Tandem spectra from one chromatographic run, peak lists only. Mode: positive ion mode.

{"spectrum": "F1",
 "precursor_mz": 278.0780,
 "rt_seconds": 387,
 "mz_array": [273.139,267.051,259.053,249.064,234.952,229.074,223.073,217.077,217.028,215.021,197.010,195.079,181.036,179.086,179.000,177.069,167.084,165.071,163.025,160.988,157.017,149.057,145.016,124.991,118.999,113.057,107.086,106.035,105.032,100.990,95.047,77.039],
 "intensity_array": [56,110,44,70,55,48,69,48,55,999,591,184,357,59,401,76,130,49,251,116,50,377,173,44,149,82,70,62,839,46,90,121]}

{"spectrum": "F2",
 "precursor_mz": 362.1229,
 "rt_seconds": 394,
 "mz_array": [215.020,197.009,179.000,164.076,163.073,160.989,106.035,105.032,95.046],
 "intensity_array": [195,91,52,76,719,31,87,999,22]}

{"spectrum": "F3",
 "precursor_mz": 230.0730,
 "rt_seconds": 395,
 "mz_array": [216.025,215.020,198.012,197.009,178.999,160.989,106.036,105.032,95.048,77.037],
 "intensity_array": [50,999,46,654,336,136,27,645,99,51]}

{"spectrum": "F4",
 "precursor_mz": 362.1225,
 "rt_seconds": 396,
 "mz_array": [215.020,197.010,178.999,164.077,163.073,160.989,106.035,105.032,95.047],
 "intensity_array": [190,125,61,75,662,29,60,999,28]}

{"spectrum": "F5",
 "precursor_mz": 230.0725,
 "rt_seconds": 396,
 "mz_array": [216.023,215.019,198.013,197.010,178.999,160.988,117.000,106.035,105.032,95.047,77.038],
 "intensity_array": [51,999,29,675,356,144,48,26,681,110,69]}

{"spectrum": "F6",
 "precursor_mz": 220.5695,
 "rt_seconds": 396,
 "mz_array": [217.073,217.022,216.024,215.020,202.012,198.014,197.010,180.002,179.000,168.993,160.989,150.983,116.998,106.041,105.032,95.047,77.038],
 "intensity_array": [33,24,84,999,30,42,673,31,361,28,193,31,61,23,639,199,78]}

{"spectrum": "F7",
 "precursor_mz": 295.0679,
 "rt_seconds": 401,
 "mz_array": [285.060,273.130,267.053,267.014,255.120,233.028,216.024,215.019,198.012,197.008,181.035,179.139,178.998,163.109,163.024,160.989,151.108,149.057,145.097,145.013,135.115,121.098,119.084,118.999,109.098,107.082,106.035,105.066,105.031,100.990,95.082,95.047,93.068,91.053,79.054,77.036],
 "intensity_array": [52,98,49,41,41,43,92,999,55,655,123,111,325,50,285,143,168,265,61,97,46,62,49,54,43,57,89,55,601,41,72,109,98,55,64,37]}

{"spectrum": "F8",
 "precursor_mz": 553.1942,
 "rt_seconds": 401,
 "mz_array": [553.193,333.089,193.082,150.061,149.057,105.031],
 "intensity_array": [595,70,78,103,999,100]}

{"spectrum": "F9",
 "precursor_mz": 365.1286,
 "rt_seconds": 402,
 "mz_array": [365.129,244.099,243.094,216.022,215.019,198.012,197.008,178.998,164.076,163.072,160.988,106.035,105.031,95.046],
 "intensity_array": [999,5,38,8,50,8,36,21,13,48,8,26,160,7]}

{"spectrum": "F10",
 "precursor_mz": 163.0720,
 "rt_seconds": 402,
 "mz_array": [106.036,105.032,95.047,77.037],
 "intensity_array": [75,999,283,190]}

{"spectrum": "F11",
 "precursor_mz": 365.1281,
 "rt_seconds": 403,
 "mz_array": [365.128,243.094,216.022,215.018,198.011,197.008,178.997,164.076,163.072,160.988,106.035,105.031,95.047],
 "intensity_array": [999,45,10,57,5,37,18,11,50,10,27,185,7]}

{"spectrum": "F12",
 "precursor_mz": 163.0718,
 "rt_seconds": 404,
 "mz_array": [106.035,105.032,95.047,77.037],
 "intensity_array": [68,999,261,194]}

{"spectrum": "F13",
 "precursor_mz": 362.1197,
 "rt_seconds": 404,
 "mz_array": [215.018,197.008,178.998,164.075,163.072,160.987,106.034,105.031,95.046],
 "intensity_array": [153,106,61,101,815,26,77,999,21]}

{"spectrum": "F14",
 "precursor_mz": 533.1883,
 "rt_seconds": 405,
 "mz_array": [522.139,521.136,505.132,504.129,503.126,401.108,400.106,399.102,382.095,381.092,364.117,363.123,362.120,359.072,341.062,319.041,313.088,302.104,301.103,295.079,261.072,249.091,240.086,215.018,209.061,197.008,178.997,164.075,163.072,160.987,149.056,106.034,105.031],
 "intensity_array": [106,316,57,290,939,20,117,536,36,148,22,111,906,32,31,53,32,28,335,43,25,33,41,138,32,90,47,123,999,23,21,80,902]}

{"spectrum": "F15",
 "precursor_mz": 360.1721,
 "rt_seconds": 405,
 "mz_array": [215.018,197.008,178.997,164.075,163.072,160.988,106.034,105.031],
 "intensity_array": [120,81,43,85,999,20,65,959]}

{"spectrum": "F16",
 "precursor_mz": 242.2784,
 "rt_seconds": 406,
 "mz_array": [242.278,233.027,219.010,217.019,216.021,215.018,198.012,197.008,180.001,178.998,163.071,160.987,150.982,116.995,106.035,105.031,98.982,95.047,77.036],
 "intensity_array": [65,84,46,35,85,999,81,677,40,318,55,136,29,25,51,645,27,75,36]}

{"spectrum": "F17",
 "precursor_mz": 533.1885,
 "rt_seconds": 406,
 "mz_array": [522.140,521.136,505.131,504.129,503.126,401.105,400.106,399.102,382.095,381.092,363.123,362.120,359.072,319.042,313.089,302.106,301.103,295.078,261.072,249.090,240.086,215.018,209.061,197.007,178.997,164.075,163.072,160.987,106.034,105.031,99.078],
 "intensity_array": [100,324,57,267,887,21,124,564,36,154,104,805,22,78,34,32,333,35,41,35,38,136,34,78,50,114,999,23,62,879,22]}

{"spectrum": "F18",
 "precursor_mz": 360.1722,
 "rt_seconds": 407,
 "mz_array": [215.018,197.008,178.997,164.075,163.072,106.034,105.031],
 "intensity_array": [123,76,42,82,999,62,922]}

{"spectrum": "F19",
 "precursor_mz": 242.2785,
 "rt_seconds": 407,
 "mz_array": [242.278,239.031,233.026,219.007,216.022,215.018,198.008,197.008,180.002,178.997,163.073,160.987,116.997,106.035,105.031,98.984,95.046,77.036],
 "intensity_array": [72,34,31,28,88,999,41,644,21,340,56,136,45,66,769,24,84,54]}

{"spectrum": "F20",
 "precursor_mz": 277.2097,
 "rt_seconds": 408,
 "mz_array": [277.210,273.131,255.119,233.030,215.017,199.040,197.008,180.002,178.996,169.048,165.123,160.988,151.107,147.112,133.099,131.081,129.067,119.081,107.083,105.030,97.057,95.084,95.047,93.068,91.051,81.066,81.033,79.052,67.054],
 "intensity_array": [175,103,94,55,999,59,674,65,323,60,115,198,98,66,97,61,73,177,87,91,56,65,61,209,91,203,131,87,59]}

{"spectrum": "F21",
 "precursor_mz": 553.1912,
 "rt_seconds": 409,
 "mz_array": [553.190,551.643,551.312,551.253,550.310,549.976,549.637,521.135,503.130,495.248,451.219,432.159,431.158,429.186,427.092,399.102,365.130,362.120,337.197,334.086,333.087,247.198,233.070,215.016,193.116,177.106,164.076,163.071,147.079,144.074,133.081,121.063,111.077,106.046,105.032,89.057],
 "intensity_array": [999,205,323,24,75,48,22,23,25,25,28,50,148,21,24,65,27,42,28,47,306,27,34,30,60,43,22,136,27,27,48,22,22,43,76,37]}

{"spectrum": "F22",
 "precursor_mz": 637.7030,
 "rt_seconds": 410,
 "mz_array": [635.413,495.241,451.216,407.192,373.216,365.125,363.169,356.209,355.206,343.212,338.200,337.196,319.187,291.225,247.200,221.133,210.111,188.099,177.107,166.086,165.087,147.077,144.073,133.082,121.061,89.057],
 "intensity_array": [182,138,195,180,82,155,63,93,469,61,189,999,193,138,225,66,70,91,281,161,56,57,203,386,118,230]}

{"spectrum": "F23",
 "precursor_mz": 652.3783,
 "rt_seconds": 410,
 "mz_array": [650.434,649.430,495.244,451.217,407.192,365.125,363.166,353.167,337.096,291.223,248.203,247.199,232.124,221.133,210.111,188.098,177.107,166.086,163.071,147.077,144.073,133.082,121.061,89.057],
 "intensity_array": [459,999,131,230,165,126,107,100,63,149,58,232,58,77,89,135,282,229,129,92,255,448,126,332]}

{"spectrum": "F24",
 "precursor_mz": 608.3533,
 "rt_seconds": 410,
 "mz_array": [606.408,605.405,539.266,495.242,452.221,451.216,407.193,363.168,291.224,247.199,232.123,221.133,188.099,177.107,166.086,144.073,133.082,121.061,89.057],
 "intensity_array": [342,999,79,195,73,294,272,87,174,327,86,99,131,319,224,270,486,176,335]}

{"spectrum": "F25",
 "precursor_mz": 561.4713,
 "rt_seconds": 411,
 "mz_array": [561.472,559.365,543.462,495.242,463.364,451.215,449.349,433.391,419.376,407.193,405.363,363.169,321.270,307.254,293.241,291.226,279.224,247.199,177.107,166.087,151.145,144.073,135.112,133.082,121.061,109.098,97.098,95.082,89.057],
 "intensity_array": [999,269,141,59,66,104,60,53,86,104,75,47,76,106,77,59,39,123,128,43,40,75,43,201,96,61,38,77,132]}

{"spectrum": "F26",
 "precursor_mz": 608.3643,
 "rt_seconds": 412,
 "mz_array": [606.421,605.418,495.252,451.226,407.200,363.176,291.230,247.204,221.136,210.117,188.102,177.111,166.089,165.090,147.079,144.076,133.084,121.063,89.059],
 "intensity_array": [370,999,128,176,177,65,101,167,53,51,83,200,137,49,56,184,312,106,176]}

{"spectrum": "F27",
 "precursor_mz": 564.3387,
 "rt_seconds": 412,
 "mz_array": [562.487,562.396,561.483,561.393,543.473,495.252,451.227,419.386,407.200,405.369,363.173,307.261,291.230,247.204,221.138,177.111,166.088,165.089,144.076,133.085,121.063,95.085,89.059],
 "intensity_array": [320,351,670,999,84,115,175,63,153,60,60,71,84,154,61,165,78,54,109,279,94,59,181]}

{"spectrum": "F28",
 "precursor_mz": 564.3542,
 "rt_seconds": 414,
 "mz_array": [562.502,562.412,561.499,561.408,543.487,495.266,451.238,449.373,419.396,407.213,363.186,307.270,291.238,247.211,177.115,166.094,144.080,133.089,121.068,109.103,95.087,89.061,85.102],
 "intensity_array": [160,374,323,999,43,50,78,30,29,67,29,32,39,76,73,44,65,127,54,26,26,76,26]}

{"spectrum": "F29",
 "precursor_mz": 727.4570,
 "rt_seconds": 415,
 "mz_array": [727.457,725.458,724.952,724.447,539.297,496.275,495.271,452.248,451.244,407.215,363.188,292.245,291.240,248.217,247.213,232.138,221.145,210.124,188.108,177.117,166.095,165.096,147.085,144.081,133.090,121.068,89.062,87.046,85.104],
 "intensity_array": [999,25,44,51,8,5,20,7,27,23,9,8,31,8,40,7,11,10,17,28,26,10,9,31,55,10,30,5,6]}

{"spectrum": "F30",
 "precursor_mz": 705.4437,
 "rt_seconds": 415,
 "mz_array": [705.443,703.942,703.440,702.937,702.434,539.298,495.271,452.246,451.244,408.219,407.216,366.151,365.146,363.189,337.215,292.244,291.241,248.217,247.213,232.139,221.145,210.124,188.109,177.118,166.096,165.095,147.085,144.082,133.090,121.068,89.062,85.104],
 "intensity_array": [999,7,23,40,50,5,15,6,24,5,21,6,31,8,8,6,28,7,37,6,10,8,13,27,23,7,8,28,48,10,25,5]}

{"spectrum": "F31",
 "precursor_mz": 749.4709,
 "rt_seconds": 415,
 "mz_array": [749.471,747.474,746.969,746.462,745.437,539.297,495.271,452.246,451.244,407.216,363.189,292.243,291.241,254.151,248.217,247.213,232.138,221.145,210.124,188.109,177.117,175.102,166.096,165.096,147.085,144.081,133.090,131.074,121.068,89.062,85.103],
 "intensity_array": [999,26,46,45,6,8,20,7,27,22,9,7,33,6,9,39,9,14,11,23,34,6,31,9,8,37,60,6,10,30,8]}

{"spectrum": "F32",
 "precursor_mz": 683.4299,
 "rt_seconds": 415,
 "mz_array": [683.430,681.926,681.427,680.922,680.421,539.298,495.270,452.247,451.243,407.216,366.149,363.188,292.245,291.241,248.217,247.213,221.145,210.124,188.109,177.118,166.095,165.096,147.085,144.081,133.090,121.068,89.062,85.104],
 "intensity_array": [999,7,24,43,60,7,16,6,21,22,6,8,7,24,8,32,8,8,12,26,21,9,9,26,43,11,25,5]}

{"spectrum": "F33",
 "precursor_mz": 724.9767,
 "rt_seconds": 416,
 "mz_array": [722.496,721.493,539.299,495.271,452.247,451.243,423.210,408.218,407.216,365.149,363.189,292.244,291.241,273.229,248.217,247.213,232.139,221.145,210.124,188.109,177.118,175.102,166.096,165.096,149.100,147.085,144.081,133.090,131.075,121.068,89.062,87.046,85.104],
 "intensity_array": [89,106,107,220,76,344,75,79,294,78,140,112,555,74,128,680,96,208,116,225,560,78,310,189,74,142,409,999,92,213,528,82,98]}

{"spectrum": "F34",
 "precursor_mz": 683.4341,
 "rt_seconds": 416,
 "mz_array": [683.434,681.929,681.429,680.927,680.425,539.301,495.274,452.250,451.246,407.218,363.190,291.243,248.219,247.215,221.146,210.125,188.111,177.118,166.097,165.097,147.086,144.083,133.091,121.069,89.063,85.104],
 "intensity_array": [999,7,22,44,52,7,16,5,22,19,8,25,5,32,9,6,11,25,18,8,8,24,46,12,25,6]}

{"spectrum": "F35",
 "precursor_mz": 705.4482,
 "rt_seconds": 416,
 "mz_array": [705.448,703.946,703.446,702.942,702.439,539.303,495.275,452.249,451.246,407.219,365.149,363.192,291.243,248.218,247.215,232.140,221.147,210.124,188.110,177.119,166.097,165.097,147.086,144.082,133.091,121.069,89.063,85.104],
 "intensity_array": [999,7,23,44,51,8,17,6,24,21,14,7,26,7,35,6,8,8,12,27,20,9,8,23,48,12,23,6]}

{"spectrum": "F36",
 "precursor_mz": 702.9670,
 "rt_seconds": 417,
 "mz_array": [701.418,539.300,496.277,495.273,452.251,451.247,407.218,365.149,363.191,292.247,291.243,248.219,247.215,232.140,221.146,210.125,188.110,177.119,175.104,166.097,165.097,147.086,144.082,134.095,133.090,131.075,121.069,89.063,87.047,85.104],
 "intensity_array": [86,100,81,253,102,372,305,112,134,126,539,139,743,91,174,126,253,577,100,417,169,184,419,88,999,76,240,503,88,97]}

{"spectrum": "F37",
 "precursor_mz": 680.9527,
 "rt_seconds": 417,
 "mz_array": [678.473,677.469,539.304,495.274,452.252,451.246,407.219,365.150,363.191,337.117,292.246,291.243,248.219,247.215,232.139,221.147,210.125,188.110,177.119,166.097,165.097,149.102,147.086,144.082,133.091,124.085,121.069,89.063,87.047,85.104],
 "intensity_array": [116,168,84,253,84,388,303,319,128,146,120,498,129,742,90,175,133,199,560,353,190,86,163,413,999,82,264,527,79,97]}

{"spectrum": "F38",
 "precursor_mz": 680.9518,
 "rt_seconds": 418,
 "mz_array": [678.469,677.467,539.301,495.274,452.249,451.246,407.218,365.148,363.190,337.116,292.245,291.242,248.217,247.214,232.141,221.146,210.125,188.110,177.118,175.103,166.096,165.097,149.101,147.085,144.082,133.090,121.069,89.063,87.047,85.104],
 "intensity_array": [155,237,113,312,114,443,387,439,152,171,117,601,142,789,92,180,120,232,673,93,355,193,111,200,451,999,279,639,92,119]}

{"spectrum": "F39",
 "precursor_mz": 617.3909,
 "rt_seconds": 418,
 "mz_array": [617.391,615.886,615.385,614.884,614.383,540.022,495.273,451.245,407.219,363.191,291.243,248.218,247.214,221.146,188.110,177.118,166.097,165.096,147.085,144.082,133.090,121.069,89.063],
 "intensity_array": [999,6,22,45,70,9,11,19,17,7,18,6,30,6,7,19,11,9,7,18,35,16,23]}

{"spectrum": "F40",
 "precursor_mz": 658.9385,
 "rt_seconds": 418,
 "mz_array": [657.388,539.301,495.273,452.248,451.244,408.219,407.218,365.149,363.190,292.245,291.242,248.218,247.214,221.146,210.124,188.110,177.118,166.096,165.097,149.101,147.085,144.082,133.090,131.075,121.069,89.062],
 "intensity_array": [96,120,276,100,394,89,315,110,149,129,504,133,731,171,109,228,577,364,221,104,148,456,999,98,311,553]}

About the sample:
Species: Homo sapiens
Acquired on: impact
Sample: method: C18 RP-UHPLC, positive mode, Bruker Maxis Impact
Data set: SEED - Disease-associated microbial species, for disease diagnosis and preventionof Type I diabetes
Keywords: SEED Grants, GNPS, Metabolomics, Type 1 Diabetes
